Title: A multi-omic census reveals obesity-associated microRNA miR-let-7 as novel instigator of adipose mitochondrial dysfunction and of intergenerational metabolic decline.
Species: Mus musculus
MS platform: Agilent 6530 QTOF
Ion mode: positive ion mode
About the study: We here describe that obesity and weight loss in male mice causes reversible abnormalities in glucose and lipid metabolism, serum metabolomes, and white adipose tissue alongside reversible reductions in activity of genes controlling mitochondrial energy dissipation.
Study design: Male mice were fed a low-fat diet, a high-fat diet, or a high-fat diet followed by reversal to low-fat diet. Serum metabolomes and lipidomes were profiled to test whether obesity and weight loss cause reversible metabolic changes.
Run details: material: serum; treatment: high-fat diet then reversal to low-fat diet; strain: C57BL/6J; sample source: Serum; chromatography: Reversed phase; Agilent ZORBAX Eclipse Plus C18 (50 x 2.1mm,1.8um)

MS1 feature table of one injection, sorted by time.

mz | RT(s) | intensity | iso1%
270.800 | 59 | 8.5e2 | -
429.080 | 59 | 8.0e2 | -
848.581 | 59 | 7.4e2 | -
235.165 | 59 | 7.2e2 | -
332.754 | 59 | 7.1e2 | -
862.569 | 59 | 6.9e2 | -
83.022 | 60 | 3.8e3 | -
157.097 | 60 | 2.7e3 | -
301.172 | 60 | 1.6e3 | -
158.040 | 60 | 1.3e3 | -
186.074 | 60 | 1.2e3 | -
125.022 | 60 | 9.3e2 | -
274.792 | 60 | 7.9e2 | -
231.147 | 60 | 6.8e2 | -
200.069 | 60 | 2.7e3 | -
320.228 | 60 | 2.3e3 | -
471.059 | 60 | 2.0e3 | -
152.026 | 60 | 1.6e3 | -
134.114 | 60 | 1.4e3 | -
191.148 | 60 | 1.3e3 | -
273.131 | 60 | 1.2e3 | -
253.128 | 60 | 1.1e3 | -
316.110 | 60 | 1.0e3 | -
428.703 | 60 | 8.3e2 | -
572.982 | 60 | 7.8e2 | -
449.077 | 60 | 3.1e3 | 21
493.038 | 60 | 1.4e3 | -
315.163 | 60 | 1.3e3 | -
212.017 | 60 | 1.1e3 | -
365.105 | 60 | 1.1e3 | -
176.041 | 61 | 2.9e3 | -
285.129 | 61 | 1.4e3 | -
515.022 | 61 | 1.2e3 | -
276.119 | 61 | 1.1e3 | -
159.060 | 61 | 1.1e3 | -
434.688 | 61 | 1.0e3 | -
334.124 | 61 | 1.0e3 | -
127.043 | 61 | 9.9e2 | -
291.958 | 61 | 8.8e2 | -
129.067 | 61 | 6.9e2 | -
197.000 | 61 | 6.7e2 | -
90.055 | 61 | 3.9e3 | -
298.099 | 61 | 1.1e3 | -
238.985 | 61 | 1.1e3 | -
280.090 | 61 | 8.2e2 | -
138.054 | 61 | 3.7e3 | -
58.066 | 61 | 2.1e3 | -
244.081 | 61 | 1.5e3 | -
160.036 | 61 | 9.3e2 | -
115.038 | 62 | 3.2e3 | -
222.885 | 62 | 1.5e3 | -
209.018 | 62 | 8.1e2 | -
334.937 | 62 | 7.4e2 | -
518.853 | 62 | 7.3e2 | -
192.026 | 62 | 7.2e2 | -
228.022 | 62 | 7.2e2 | -
378.923 | 62 | 2.2e3 | -
127.040 | 62 | 1.1e3 | -
206.043 | 62 | 1.1e3 | -
173.044 | 62 | 1.1e3 | -
98.987 | 62 | 7.5e2 | -
398.753 | 62 | 7.4e2 | -
257.076 | 62 | 2.0e3 | -
238.857 | 62 | 9.4e2 | -
612.751 | 62 | 6.7e2 | -
323.004 | 63 | 1.4e3 | -
185.043 | 63 | 1.4e3 | -
189.153 | 63 | 1.4e3 | -
159.110 | 63 | 9.5e2 | -
338.796 | 63 | 9.5e2 | -
446.675 | 63 | 9.2e2 | -
460.903 | 63 | 7.5e2 | -
366.224 | 63 | 4.0e3 | -
188.128 | 63 | 3.0e3 | -
129.077 | 63 | 2.8e3 | -
280.840 | 63 | 2.0e3 | -
367.130 | 63 | 1.4e3 | -
112.896 | 63 | 1.1e3 | -
273.048 | 63 | 1.1e3 | -
380.213 | 63 | 1.0e3 | -
246.105 | 63 | 9.6e2 | -
369.009 | 63 | 8.5e2 | -
376.733 | 63 | 7.8e2 | -
428.697 | 63 | 7.7e2 | -
454.713 | 63 | 7.1e2 | -
578.817 | 63 | 7.1e2 | -
144.067 | 64 | 3.8e3 | -
141.068 | 64 | 2.7e3 | -
382.218 | 64 | 1.3e3 | -
211.101 | 64 | 1.2e3 | -
247.129 | 64 | 1.1e3 | -
347.025 | 64 | 1.1e3 | -
488.652 | 64 | 9.0e2 | -
197.096 | 64 | 8.6e2 | -
330.754 | 64 | 8.4e2 | -
458.707 | 64 | 8.1e2 | -
150.996 | 64 | 8.0e2 | -
98.060 | 64 | 7.9e2 | -
332.749 | 64 | 7.9e2 | -
270.797 | 64 | 7.8e2 | -
222.880 | 64 | 2.3e3 | -
180.896 | 64 | 1.4e3 | -
134.078 | 64 | 1.1e3 | -
518.859 | 64 | 9.4e2 | -
316.782 | 64 | 8.6e2 | -
255.099 | 64 | 8.6e2 | -
134.034 | 64 | 7.4e2 | -
396.758 | 64 | 7.0e2 | -
190.144 | 64 | 4.0e3 | -
176.163 | 64 | 3.9e3 | -
155.055 | 64 | 2.1e3 | -
208.892 | 64 | 1.3e3 | -
344.982 | 64 | 1.1e3 | -
65.019 | 64 | 1.1e3 | -
338.802 | 64 | 8.7e2 | -
514.673 | 64 | 7.2e2 | -
231.048 | 65 | 3.7e3 | 11
402.941 | 65 | 1.6e3 | -
224.875 | 65 | 1.1e3 | -
520.858 | 65 | 9.8e2 | -
398.751 | 65 | 8.8e2 | -
510.814 | 65 | 7.6e2 | -
120.989 | 65 | 1.4e3 | -
282.835 | 65 | 1.1e3 | -
247.023 | 65 | 8.3e2 | -
225.035 | 65 | 3.9e3 | -
119.017 | 65 | 3.1e3 | -
456.713 | 65 | 1.1e3 | -
316.776 | 65 | 8.0e2 | -
127.040 | 65 | 7.0e2 | -
150.112 | 66 | 2.8e3 | -
176.110 | 66 | 2.6e3 | -
134.117 | 66 | 1.3e3 | -
186.074 | 66 | 9.9e2 | -
312.780 | 66 | 9.6e2 | -
259.092 | 66 | 7.7e2 | -
206.895 | 66 | 1.8e3 | -
378.927 | 66 | 1.6e3 | -
189.158 | 66 | 1.3e3 | -
224.879 | 66 | 1.1e3 | -
694.141 | 66 | 9.7e2 | -
227.947 | 66 | 7.2e2 | -
156.075 | 66 | 2.4e3 | -
293.173 | 66 | 1.4e3 | -
959.965 | 66 | 1.2e3 | -
170.028 | 66 | 1.1e3 | -
322.999 | 66 | 1.0e3 | -
198.092 | 66 | 1.0e3 | -
492.843 | 66 | 9.6e2 | -
449.082 | 66 | 8.7e2 | -
471.975 | 66 | 8.1e2 | -
328.998 | 66 | 7.3e2 | -
161.023 | 66 | 6.9e2 | -
449.993 | 67 | 2.8e3 | -
271.042 | 67 | 1.7e3 | -
507.950 | 67 | 1.6e3 | -
572.097 | 67 | 1.1e3 | -
533.962 | 67 | 1.0e3 | -
414.020 | 67 | 9.2e2 | -
224.129 | 67 | 7.8e2 | -
177.132 | 67 | 6.8e2 | -
142.045 | 67 | 1.3e3 | -
509.948 | 67 | 1.1e3 | -
219.139 | 67 | 1.1e3 | -
165.092 | 67 | 9.4e2 | -
451.994 | 67 | 9.3e2 | -
484.274 | 67 | 7.4e2 | -
625.870 | 67 | 6.7e2 | -
165.013 | 67 | 2.2e3 | -
178.121 | 67 | 8.5e2 | -
346.201 | 67 | 7.5e2 | -
212.104 | 68 | 2.6e3 | -
349.073 | 68 | 2.3e3 | -
90.978 | 68 | 2.3e3 | -
176.117 | 68 | 2.1e3 | -
371.053 | 68 | 1.5e3 | -
216.923 | 68 | 1.5e3 | -
511.986 | 68 | 8.9e2 | -
222.969 | 68 | 7.7e2 | -
465.978 | 68 | 7.5e2 | -
282.049 | 68 | 2.6e3 | -
170.088 | 68 | 1.2e3 | -
487.177 | 68 | 3.7e3 | -
349.172 | 68 | 2.6e3 | -
88.077 | 68 | 1.4e3 | -
324.030 | 68 | 1.2e3 | -
375.164 | 68 | 7.4e2 | -
357.152 | 69 | 2.3e3 | -
197.054 | 69 | 8.8e2 | -
197.098 | 69 | 7.2e2 | -
247.166 | 69 | 1.9e3 | -
158.007 | 69 | 1.5e3 | -
174.147 | 69 | 1.3e3 | -
174.088 | 69 | 1.1e3 | -
158.118 | 69 | 7.6e2 | -
231.171 | 69 | 1.8e3 | -
374.850 | 69 | 6.9e2 | -
141.067 | 70 | 2.9e3 | -
260.933 | 70 | 1.2e3 | -
198.092 | 70 | 9.4e2 | -
